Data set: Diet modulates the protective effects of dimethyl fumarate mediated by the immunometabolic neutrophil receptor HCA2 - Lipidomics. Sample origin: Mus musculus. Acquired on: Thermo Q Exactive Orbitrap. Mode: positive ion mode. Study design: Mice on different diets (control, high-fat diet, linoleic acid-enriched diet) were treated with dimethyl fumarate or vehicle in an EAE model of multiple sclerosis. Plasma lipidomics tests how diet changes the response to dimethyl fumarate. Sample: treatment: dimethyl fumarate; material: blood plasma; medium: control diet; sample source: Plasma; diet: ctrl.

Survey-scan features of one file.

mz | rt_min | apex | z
866.068 | 5.40 | 2.2e5 | 2
958.118 | 5.43 | 4.6e5 | -
947.112 | 5.43 | 4.5e5 | -
992.396 | 5.43 | 4.5e5 | -
936.105 | 5.43 | 4.2e5 | -
991.138 | 5.43 | 4.1e5 | 2
1002.144 | 5.43 | 3.9e5 | -
1001.894 | 5.43 | 3.8e5 | 2
979.880 | 5.43 | 3.7e5 | 2
1013.151 | 5.43 | 3.3e5 | 2
1013.402 | 5.43 | 2.8e5 | 2
1023.907 | 5.43 | 2.8e5 | -
1046.927 | 5.43 | 2.5e5 | 2
424.320 | 5.43 | 2.3e5 | -
832.545 | 5.43 | 2.0e5 | -
772.615 | 5.46 | 7.7e5 | -
1003.152 | 5.46 | 5.6e5 | -
969.125 | 5.46 | 5.2e5 | -
968.874 | 5.46 | 3.6e5 | 2
1003.655 | 5.46 | 2.9e5 | -
913.841 | 5.46 | 2.7e5 | -
700.492 | 5.49 | 2.5e5 | -
510.452 | 5.51 | 4.1e5 | 1
496.376 | 5.51 | 3.0e5 | -
728.589 | 5.54 | 8.5e5 | 1
991.894 | 5.54 | 6.4e5 | 1
981.139 | 5.54 | 6.0e5 | 1
947.616 | 5.54 | 4.9e5 | 2
969.629 | 5.54 | 4.6e5 | 2
946.860 | 5.54 | 3.6e5 | 2
981.642 | 5.54 | 3.3e5 | -
959.628 | 5.54 | 3.3e5 | -
844.056 | 5.54 | 2.6e5 | -
776.233 | 5.54 | 2.3e5 | 1
1045.676 | 5.54 | 1.9e5 | -
959.126 | 5.57 | 6.4e5 | -
980.887 | 5.57 | 6.1e5 | 2
958.874 | 5.57 | 6.1e5 | 2
590.454 | 5.57 | 6.0e5 | 1
925.855 | 5.57 | 4.6e5 | 1
936.609 | 5.57 | 4.4e5 | 2
925.099 | 5.57 | 3.7e5 | 2
992.648 | 5.57 | 3.5e5 | -
914.092 | 5.57 | 3.5e5 | -
935.602 | 5.57 | 2.3e5 | -
1016.331 | 5.57 | 2.1e5 | -
969.881 | 5.59 | 6.9e5 | 2
484.436 | 5.59 | 3.0e5 | 1
914.344 | 5.59 | 2.9e5 | 2
903.086 | 5.59 | 2.6e5 | 2
855.062 | 5.59 | 2.4e5 | -
902.834 | 5.59 | 2.3e5 | -
684.562 | 5.62 | 8.3e5 | 1
1001.650 | 5.62 | 3.2e5 | -
891.828 | 5.62 | 2.1e5 | 2
936.862 | 5.65 | 5.3e5 | 2
915.101 | 5.65 | 3.7e5 | -
926.359 | 5.65 | 3.1e5 | -
833.049 | 5.65 | 2.4e5 | -
892.080 | 5.65 | 2.3e5 | -
881.830 | 5.65 | 2.2e5 | -
986.646 | 5.65 | 2.1e5 | -
1184.436 | 5.65 | 2.0e5 | -
948.371 | 5.67 | 4.2e5 | -
1213.787 | 5.67 | 2.1e5 | 1
774.565 | 5.70 | 9.4e5 | 1
853.644 | 5.70 | 6.6e5 | 1
640.536 | 5.70 | 6.2e5 | 1
888.584 | 5.70 | 2.2e5 | 2
781.579 | 5.70 | 2.0e5 | -
1214.121 | 5.70 | 2.0e5 | -
441.297 | 5.73 | 4.8e5 | 1
903.337 | 5.73 | 2.5e5 | 2
881.577 | 5.73 | 2.5e5 | 2
808.513 | 5.73 | 2.3e5 | -
1155.420 | 5.73 | 2.0e5 | -
755.561 | 5.75 | 2.5e6 | 1
782.498 | 5.75 | 2.1e6 | 1
760.516 | 5.75 | 1.8e6 | 1
480.278 | 5.75 | 1.1e6 | 1
498.288 | 5.75 | 6.8e5 | -
738.534 | 5.75 | 6.6e5 | 1
850.485 | 5.75 | 6.5e5 | 1
918.473 | 5.75 | 5.5e5 | 1
462.267 | 5.75 | 3.5e5 | -
986.980 | 5.75 | 2.8e5 | -
892.584 | 5.75 | 2.8e5 | 2
915.351 | 5.75 | 2.6e5 | -
673.501 | 5.75 | 2.0e5 | -
910.345 | 5.75 | 2.0e5 | 2
986.461 | 5.75 | 2.0e5 | -
822.567 | 5.79 | 1.0e6 | 1
796.548 | 5.79 | 8.7e5 | 1
822.294 | 5.79 | 4.7e5 | -
596.510 | 5.79 | 4.6e5 | -
877.577 | 5.79 | 3.8e5 | 1
804.556 | 5.79 | 2.8e5 | 1
877.326 | 5.79 | 2.7e5 | 2
942.955 | 5.79 | 2.4e5 | -
867.077 | 5.79 | 2.3e5 | 2
940.239 | 5.79 | 2.3e5 | 1
875.623 | 5.79 | 2.3e5 | -
840.577 | 5.79 | 2.2e5 | -
888.333 | 5.79 | 2.2e5 | 2
1184.770 | 5.79 | 2.1e5 | -
789.612 | 5.79 | 2.0e5 | -
971.971 | 5.79 | 2.0e5 | 3
628.432 | 5.84 | 4.6e6 | 1
338.342 | 5.84 | 3.1e6 | 1
675.677 | 5.84 | 1.9e6 | -
695.510 | 5.84 | 1.4e6 | 1
798.565 | 5.84 | 1.2e6 | 1
360.324 | 5.84 | 1.1e6 | -
820.548 | 5.84 | 9.4e5 | 1
772.549 | 5.84 | 8.9e5 | 1
844.552 | 5.84 | 8.4e5 | 1
1128.736 | 5.84 | 6.9e5 | 1
546.353 | 5.84 | 6.4e5 | -
780.554 | 5.84 | 5.3e5 | -
800.578 | 5.84 | 4.6e5 | 1
776.579 | 5.84 | 4.3e5 | 1
782.570 | 5.84 | 3.7e5 | 1
855.314 | 5.84 | 3.7e5 | 1
518.322 | 5.84 | 3.6e5 | -
816.576 | 5.84 | 3.5e5 | 1
870.570 | 5.84 | 3.4e5 | -
838.560 | 5.84 | 3.1e5 | 1
818.590 | 5.84 | 3.1e5 | -
806.570 | 5.84 | 2.3e5 | -
1170.095 | 5.84 | 2.3e5 | -
842.591 | 5.84 | 2.2e5 | -
1169.425 | 5.84 | 2.2e5 | 1
848.581 | 5.84 | 2.1e5 | -
870.318 | 5.84 | 1.9e5 | 2
606.450 | 5.88 | 6.3e6 | 1
673.528 | 5.88 | 1.1e6 | 1
794.533 | 5.88 | 4.4e5 | -
833.551 | 5.88 | 4.1e5 | 2
602.416 | 5.91 | 2.8e6 | 1
665.496 | 5.91 | 6.8e5 | 1
855.566 | 5.91 | 3.9e5 | 2
552.483 | 5.91 | 3.8e5 | -
543.342 | 5.91 | 2.5e5 | -
653.476 | 5.91 | 2.3e5 | -
811.288 | 5.95 | 4.3e5 | -
844.307 | 5.95 | 3.4e5 | 2
990.669 | 5.95 | 3.3e5 | 1
833.803 | 5.95 | 2.5e5 | 2
811.036 | 5.95 | 2.5e5 | 2
1169.760 | 5.95 | 2.1e5 | -
1076.040 | 5.95 | 2.0e5 | 1
995.621 | 5.95 | 2.0e5 | -
800.281 | 5.97 | 4.4e5 | 2
822.042 | 5.97 | 2.7e5 | -
800.030 | 5.97 | 2.6e5 | 2
855.817 | 5.97 | 2.4e5 | -
823.049 | 5.97 | 2.4e5 | -
1075.706 | 5.97 | 2.1e5 | -
789.023 | 6.00 | 2.4e5 | 2
789.777 | 6.00 | 2.4e5 | -
508.457 | 6.03 | 3.1e5 | -
1061.030 | 6.03 | 2.9e5 | 3
822.797 | 6.03 | 2.8e5 | 2
913.596 | 6.03 | 2.3e5 | -
812.042 | 6.03 | 2.2e5 | 2
833.300 | 6.05 | 3.8e5 | -
778.268 | 6.05 | 3.1e5 | 2
1046.019 | 6.05 | 2.3e5 | 3
632.466 | 6.08 | 4.2e5 | 1
789.275 | 6.08 | 3.9e5 | 1
1031.345 | 6.08 | 2.9e5 | 3
811.790 | 6.08 | 2.6e5 | 2
767.262 | 6.08 | 2.5e5 | 2
604.461 | 6.08 | 2.3e5 | 1
822.568 | 6.11 | 8.2e5 | -
987.319 | 6.11 | 4.3e5 | -
1016.669 | 6.11 | 3.8e5 | 3
1047.024 | 6.11 | 2.6e5 | 1
767.513 | 6.11 | 2.3e5 | -
1047.361 | 6.11 | 2.1e5 | 1
778.017 | 6.11 | 2.1e5 | 2
1047.697 | 6.11 | 1.9e5 | 3
780.555 | 6.13 | 6.8e5 | 1
1001.994 | 6.13 | 4.5e5 | 3
475.298 | 6.13 | 2.6e5 | -
987.654 | 6.20 | 7.3e5 | 3
973.649 | 6.20 | 3.8e5 | -
1003.672 | 6.20 | 3.5e5 | -
756.255 | 6.20 | 2.0e5 | 2
1018.348 | 6.23 | 2.9e5 | 1
1018.684 | 6.23 | 2.2e5 | -
625.370 | 6.25 | 3.9e5 | 1
1004.008 | 6.25 | 2.9e5 | -
972.644 | 6.27 | 5.2e5 | 3
988.324 | 6.27 | 4.4e5 | -
776.581 | 6.27 | 3.6e5 | 1
1003.336 | 6.27 | 3.5e5 | 1
661.529 | 6.27 | 2.8e5 | 1
650.442 | 6.27 | 2.0e5 | 1
774.566 | 6.30 | 7.2e5 | 1
606.477 | 6.30 | 5.3e5 | 1
988.660 | 6.30 | 3.3e5 | 3
852.556 | 6.32 | 6.2e5 | 1
957.969 | 6.32 | 4.9e5 | 3
594.450 | 6.32 | 3.7e5 | 1
973.985 | 6.32 | 3.5e5 | 3
796.551 | 6.32 | 2.2e5 | 1
943.629 | 6.35 | 6.2e5 | 3
928.618 | 6.35 | 3.6e5 | 3
989.333 | 6.35 | 2.4e5 | -
585.414 | 6.37 | 4.8e5 | 1
725.561 | 6.37 | 4.0e5 | 1
428.389 | 6.37 | 2.0e5 | 1
686.184 | 6.43 | 4.4e5 | 1
1138.759 | 6.43 | 2.8e5 | 1
1159.688 | 6.43 | 2.4e5 | 1
1358.783 | 6.43 | 2.4e5 | 1
752.524 | 6.43 | 2.1e5 | 1
691.540 | 6.46 | 5.9e5 | 1
944.635 | 6.46 | 2.7e5 | 3
640.457 | 6.46 | 2.0e5 | 1
655.492 | 6.49 | 4.6e5 | 1
943.293 | 6.49 | 4.1e5 | -
899.602 | 6.49 | 3.7e5 | -
856.515 | 6.51 | 3.8e5 | 1
913.942 | 6.51 | 3.3e5 | 3
626.217 | 6.51 | 2.6e5 | 1
929.959 | 6.51 | 2.4e5 | 3
847.692 | 6.51 | 2.3e5 | 1
687.545 | 6.51 | 2.0e5 | 1
576.467 | 6.54 | 5.9e5 | 1
620.431 | 6.54 | 3.2e5 | 1
598.449 | 6.54 | 2.1e5 | 1
592.471 | 6.59 | 9.5e5 | 1
800.579 | 6.59 | 4.1e5 | -
914.947 | 6.59 | 2.1e5 | 3
828.556 | 6.61 | 3.3e6 | 1
850.538 | 6.61 | 3.4e5 | 1
884.926 | 6.61 | 2.9e5 | 1
594.450 | 6.66 | 2.2e6 | 1
616.432 | 6.66 | 3.8e5 | 1
899.936 | 6.66 | 2.6e5 | 1
885.260 | 6.66 | 2.0e5 | -
717.556 | 6.68 | 2.4e6 | 1
739.537 | 6.68 | 5.8e5 | 1
1472.828 | 6.68 | 3.2e5 | 1
567.439 | 6.68 | 2.5e5 | 1
1494.811 | 6.68 | 2.1e5 | 1
1489.855 | 6.68 | 2.0e5 | 1
620.492 | 6.71 | 4.5e5 | -
653.476 | 6.71 | 2.7e5 | 1
899.267 | 6.71 | 2.5e5 | 1
664.457 | 6.71 | 1.9e5 | 1
566.455 | 6.74 | 1.5e6 | 1
447.345 | 6.74 | 6.4e5 | 1
1283.746 | 6.74 | 2.1e5 | 1
469.329 | 6.77 | 2.4e6 | 1
801.590 | 6.77 | 7.0e5 | -
1261.764 | 6.77 | 3.4e5 | 1
492.404 | 6.77 | 2.6e5 | 1
915.669 | 6.77 | 2.3e5 | 1
485.303 | 6.77 | 2.0e5 | 1
878.570 | 6.79 | 4.6e6 | 1
900.554 | 6.79 | 5.3e5 | 1
728.523 | 6.79 | 3.7e5 | -
832.513 | 6.82 | 5.1e5 | 1
802.595 | 6.84 | 6.7e5 | 1
806.885 | 6.84 | 2.1e5 | -
599.428 | 6.86 | 9.2e5 | 1
824.578 | 6.86 | 4.5e5 | -
772.549 | 6.92 | 1.3e6 | 1
623.503 | 6.92 | 5.2e5 | 1
469.364 | 6.92 | 4.3e5 | 1
817.642 | 6.92 | 2.9e5 | 1
905.513 | 6.92 | 2.2e5 | 1
790.537 | 6.92 | 2.0e5 | -
675.543 | 6.95 | 1.0e7 | 1
778.538 | 6.95 | 9.5e6 | 1
697.525 | 6.95 | 2.9e6 | 1
512.467 | 6.95 | 7.1e5 | 1
765.512 | 6.95 | 3.4e5 | 1
868.507 | 6.95 | 2.9e5 | 1
791.875 | 6.95 | 2.6e5 | 3
808.585 | 6.95 | 2.6e5 | 1
794.530 | 6.95 | 2.4e5 | -
800.519 | 6.98 | 1.4e6 | 1
597.486 | 6.98 | 3.0e5 | 1
777.870 | 6.98 | 2.8e5 | -
946.503 | 6.98 | 2.0e5 | -
788.546 | 7.01 | 7.5e5 | 1
810.526 | 7.01 | 6.6e5 | 1
783.591 | 7.01 | 6.0e5 | 1
887.511 | 7.01 | 4.4e5 | 1
480.277 | 7.01 | 3.4e5 | -
766.566 | 7.01 | 2.9e5 | -
878.516 | 7.01 | 2.2e5 | -
1215.765 | 7.04 | 7.2e5 | 1
938.510 | 7.04 | 4.7e5 | 1
762.860 | 7.04 | 4.3e5 | -
1231.743 | 7.04 | 3.6e5 | -
655.489 | 7.04 | 3.0e5 | 1
1016.652 | 7.04 | 2.8e5 | -
839.600 | 7.04 | 2.6e5 | -
1394.774 | 7.06 | 5.8e6 | 1
1389.819 | 7.06 | 4.4e6 | 1
608.464 | 7.06 | 3.3e6 | 1
870.521 | 7.06 | 2.0e6 | 1
1210.811 | 7.06 | 1.2e6 | 1
1416.755 | 7.06 | 1.1e6 | 1
630.445 | 7.06 | 7.5e5 | -
678.506 | 7.06 | 6.9e5 | 1
818.507 | 7.06 | 6.6e5 | 1
719.873 | 7.06 | 5.9e5 | 2
1484.745 | 7.06 | 5.5e5 | 1
521.380 | 7.06 | 5.1e5 | -
881.514 | 7.06 | 4.1e5 | 1
792.549 | 7.06 | 3.7e5 | -
777.200 | 7.06 | 3.4e5 | 3
1012.525 | 7.06 | 3.1e5 | 1
1582.078 | 7.06 | 2.8e5 | -
903.494 | 7.06 | 2.8e5 | -
1226.807 | 7.06 | 2.4e5 | 1
935.645 | 7.06 | 1.9e5 | 2
775.573 | 7.10 | 2.4e6 | 1
944.537 | 7.10 | 1.6e6 | 1
599.502 | 7.10 | 1.5e6 | 1
797.555 | 7.10 | 7.7e5 | -
766.536 | 7.10 | 6.0e5 | 1
892.523 | 7.10 | 5.6e5 | 1
804.630 | 7.10 | 3.9e5 | -
1354.785 | 7.10 | 3.5e5 | -
748.548 | 7.10 | 3.3e5 | -
1356.795 | 7.10 | 3.0e5 | -
913.622 | 7.10 | 2.9e5 | -
957.658 | 7.10 | 2.3e5 | 2
743.568 | 7.10 | 2.0e5 | -
1584.093 | 7.10 | 2.0e5 | -
705.552 | 7.14 | 4.2e6 | 1
798.562 | 7.14 | 1.9e6 | 1
894.522 | 7.14 | 1.6e6 | 1
727.534 | 7.14 | 1.0e6 | 1
1527.085 | 7.14 | 7.1e5 | 1
1578.105 | 7.14 | 6.3e5 | -
1503.086 | 7.14 | 6.2e5 | 1
701.507 | 7.14 | 6.0e5 | -
842.508 | 7.14 | 5.8e5 | 1
808.515 | 7.14 | 5.2e5 | 1
1070.651 | 7.14 | 4.1e5 | -
808.562 | 7.14 | 4.0e5 | -
820.545 | 7.14 | 3.7e5 | 1
620.490 | 7.14 | 3.1e5 | -
961.526 | 7.14 | 2.6e5 | -
762.526 | 7.14 | 2.2e5 | -
791.527 | 7.17 | 2.6e6 | 1
874.555 | 7.17 | 1.6e6 | 1
739.512 | 7.17 | 1.0e6 | 1
664.467 | 7.17 | 7.7e5 | -
1424.091 | 7.17 | 7.2e5 | 1
494.565 | 7.17 | 6.8e5 | 1
859.513 | 7.17 | 6.8e5 | 1
719.568 | 7.17 | 5.3e5 | 1
683.547 | 7.17 | 5.3e5 | 1
804.473 | 7.17 | 3.8e5 | -
995.488 | 7.17 | 3.5e5 | 1
747.849 | 7.17 | 2.8e5 | 3
873.529 | 7.17 | 2.4e5 | -
1607.082 | 7.17 | 2.3e5 | -
880.583 | 7.21 | 1.5e6 | 1
704.521 | 7.21 | 1.5e6 | -
634.479 | 7.21 | 1.1e6 | 1
1169.714 | 7.21 | 8.3e5 | 1
726.503 | 7.21 | 3.5e5 | -
647.503 | 7.21 | 2.4e5 | 1
1090.523 | 7.21 | 2.4e5 | -
1430.834 | 7.25 | 1.0e6 | 1
693.527 | 7.25 | 6.6e5 | 1
1452.815 | 7.25 | 6.5e5 | 1
1475.845 | 7.25 | 5.1e5 | 1
1191.696 | 7.25 | 4.0e5 | 1
1447.859 | 7.25 | 2.7e5 | -
1492.869 | 7.25 | 2.5e5 | -
962.509 | 7.25 | 2.3e5 | -
656.461 | 7.25 | 2.0e5 | -
1153.718 | 7.28 | 6.9e5 | 1
1105.695 | 7.28 | 4.2e5 | -
597.486 | 7.28 | 3.8e5 | 1
1083.714 | 7.28 | 2.9e5 | 1
1175.699 | 7.28 | 2.6e5 | -
1398.809 | 7.28 | 2.5e5 | -
796.584 | 7.28 | 2.3e5 | 1
814.572 | 7.28 | 1.9e5 | -
776.519 | 7.31 | 3.2e6 | 1
705.524 | 7.31 | 7.3e5 | 1
844.505 | 7.31 | 5.9e5 | 1
738.506 | 7.31 | 5.7e5 | -
728.520 | 7.31 | 4.0e5 | 1
1243.749 | 7.31 | 3.6e5 | 1
733.173 | 7.31 | 3.0e5 | 3
1068.731 | 7.31 | 2.0e5 | 1
768.552 | 7.34 | 2.2e6 | 1
